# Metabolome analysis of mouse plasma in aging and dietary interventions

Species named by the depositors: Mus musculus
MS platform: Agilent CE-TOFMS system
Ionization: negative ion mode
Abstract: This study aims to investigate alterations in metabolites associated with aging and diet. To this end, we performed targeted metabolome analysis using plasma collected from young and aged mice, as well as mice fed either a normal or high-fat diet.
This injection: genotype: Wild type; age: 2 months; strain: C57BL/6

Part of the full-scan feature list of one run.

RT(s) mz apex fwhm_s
950 194.984 1.8e3 13
951 58.967 4.5e3 5
951 61.341 2.1e3 5
951 120.210 7.7e3 5
951 77.993 2.8e3 13
951 696.025 1.5e3 22
952 92.147 8.0e3 3
952 134.044 2.4e3 6
952 89.024 2.0e3 9
953 58.534 2.7e3 7
953 62.028 2.5e3 3
953 92.336 2.4e3 4
954 61.619 1.7e3 4
954 61.646 1.6e3 5
954 106.022 1.6e3 5
955 61.263 2.3e3 13
955 121.522 1.9e3 9
955 92.218 3.6e3 7
955 60.754 3.1e3 6
955 121.804 1.5e3 5
956 134.047 2.3e3 13
957 58.892 4.1e3 5
957 121.240 2.3e3 4
957 123.994 2.1e3 13
957 118.723 1.8e3 6
957 61.587 1.7e3 6
957 89.021 1.7e3 6
957 106.025 1.8e3 5
957 144.996 1.8e3 82
958 60.112 9.4e3 7
958 77.996 3.0e3 41
959 60.360 5.3e3 5
959 60.836 3.0e3 15
959 121.279 2.3e3 5
959 121.458 2.0e3 8
959 121.721 1.8e3 3
959 121.881 1.6e3 5
960 60.148 7.5e3 5
960 118.262 2.2e3 5
961 59.983 1.3e4 36
961 61.113 3.2e3 8
961 92.403 2.1e3 7
961 58.941 5.0e3 5
961 61.090 3.3e3 24
962 58.705 4.4e3 7
962 696.035 1.5e3 4
963 60.184 7.0e3 29
963 682.022 1.8e3 12
963 194.984 1.7e3 7
964 60.754 3.2e3 5
964 118.325 2.2e3 7
964 123.989 2.1e3 27
964 61.386 2.0e3 5
965 62.067 1.5e3 7
965 120.894 2.8e3 7
965 118.806 1.8e3 5
966 60.129 9.0e3 7
966 121.503 1.9e3 6
967 59.983 1.3e4 3
967 119.988 6.8e3 9
967 134.047 2.4e3 6
968 61.418 2.0e3 5
969 60.741 3.2e3 5
969 59.761 1.1e4 6
969 92.191 3.7e3 5
969 61.327 2.1e3 4
969 118.053 2.0e3 5
969 118.705 1.9e3 6
969 121.458 1.9e3 5
970 61.194 2.4e3 5
970 91.036 1.9e3 13
971 120.645 3.6e3 4
971 118.959 1.9e3 7
971 60.627 3.6e3 11
971 144.991 1.5e3 4
972 167.019 3.3e3 10
972 163.027 2.0e3 12
972 121.554 1.8e3 5
972 61.788 1.6e3 5
973 118.781 1.7e3 6
973 61.564 1.7e3 5
973 58.731 4.4e3 5
973 120.549 4.1e3 8
974 58.972 4.6e3 4
975 58.767 4.3e3 6
975 137.043 2.0e3 19
977 179.016 3.8e3 9
977 60.166 7.3e3 19
977 60.184 7.2e3 33
977 118.806 1.8e3 6
978 120.358 5.1e3 8
979 58.968 4.6e3 5
979 77.993 3.0e3 8
980 59.979 1.3e4 4
980 60.709 3.4e3 6
980 682.023 2.0e3 32
981 193.100 1.4e4 11
982 120.831 2.9e3 7
982 92.442 2.0e3 3
983 58.937 4.7e3 7
983 61.218 2.3e3 5
983 118.832 1.9e3 8
983 60.918 2.6e3 3
984 60.093 1.0e4 5
984 60.113 9.0e3 7
984 92.219 3.3e3 5
984 75.980 2.3e3 50
984 61.866 1.5e3 5
985 59.950 7.6e3 5
985 61.491 1.9e3 5
985 118.717 1.9e3 11
985 120.408 4.9e3 5
985 77.997 2.9e3 16
985 696.030 1.5e3 38
986 61.094 3.1e3 6
986 118.300 2.2e3 7
986 666.025 1.7e3 181
987 60.663 3.6e3 5
987 118.388 2.0e3 6
987 61.724 1.6e3 7
987 60.166 6.9e3 7
987 92.314 2.6e3 7
987 118.933 1.9e3 5
988 60.397 4.8e3 8
989 59.932 8.0e3 4
989 89.023 1.7e3 23
989 120.491 4.6e3 6
991 120.332 5.4e3 4
991 149.046 9.1e3 11
991 146.044 7.7e3 11
992 122.037 3.1e3 7
992 121.798 1.6e3 6
993 59.941 8.2e3 4
993 120.173 7.8e3 5
993 60.369 5.0e3 4
993 61.227 2.4e3 5
993 118.527 2.0e3 4
993 60.963 2.4e3 9
993 118.971 1.8e3 5
993 118.844 1.7e3 6
994 59.979 1.3e4 12
994 60.573 3.9e3 5
995 120.613 3.9e3 5
995 118.641 1.8e3 6
995 61.733 1.6e3 4
995 58.941 4.8e3 9
995 60.397 4.7e3 5
996 60.202 6.4e3 3
996 61.391 2.0e3 5
996 118.927 1.8e3 7
996 62.085 1.5e3 8
997 121.637 1.6e3 5
997 119.988 6.9e3 10
998 120.978 2.7e3 6
998 118.958 1.8e3 3
998 123.994 1.7e3 7
999 61.090 3.2e3 19
999 194.984 1.8e3 14
999 60.718 3.3e3 9
999 92.476 1.6e3 5
1000 58.776 4.3e3 7
1000 61.372 2.1e3 14
1000 61.582 1.8e3 7
1000 118.895 1.7e3 12
1001 106.021 1.9e3 45
1001 118.578 1.9e3 5
1001 96.970 1.5e3 7
1003 60.093 1.1e4 9
1004 120.690 3.4e3 8
1004 121.432 2.0e3 5
1004 121.586 1.8e3 5
1005 60.113 9.1e3 7
1005 120.863 3.0e3 6
1005 134.047 2.0e3 7
1005 121.484 1.9e3 5
1005 144.996 1.6e3 5
1005 75.980 1.9e3 29
1005 96.974 1.5e3 34
1007 119.912 7.6e3 5
1007 124.040 1.5e3 9
1007 92.133 8.6e3 9
1007 60.184 6.8e3 7
1007 121.946 1.5e3 3
1009 58.599 3.7e3 6
1009 61.094 3.3e3 6
1010 59.983 1.3e4 17
1010 62.028 2.3e3 5
1010 118.224 2.3e3 4
1010 194.989 1.7e3 30
1011 120.173 7.9e3 5
1011 118.673 1.9e3 4
1011 120.997 2.6e3 7
1012 60.302 5.4e3 8
1012 195.048 3.3e3 9
1012 106.025 1.7e3 3
1012 137.048 1.5e3 5
1013 121.638 1.8e3 5
1013 58.625 3.7e3 4
1013 389.106 2.3e3 11
1013 196.046 2.1e3 13
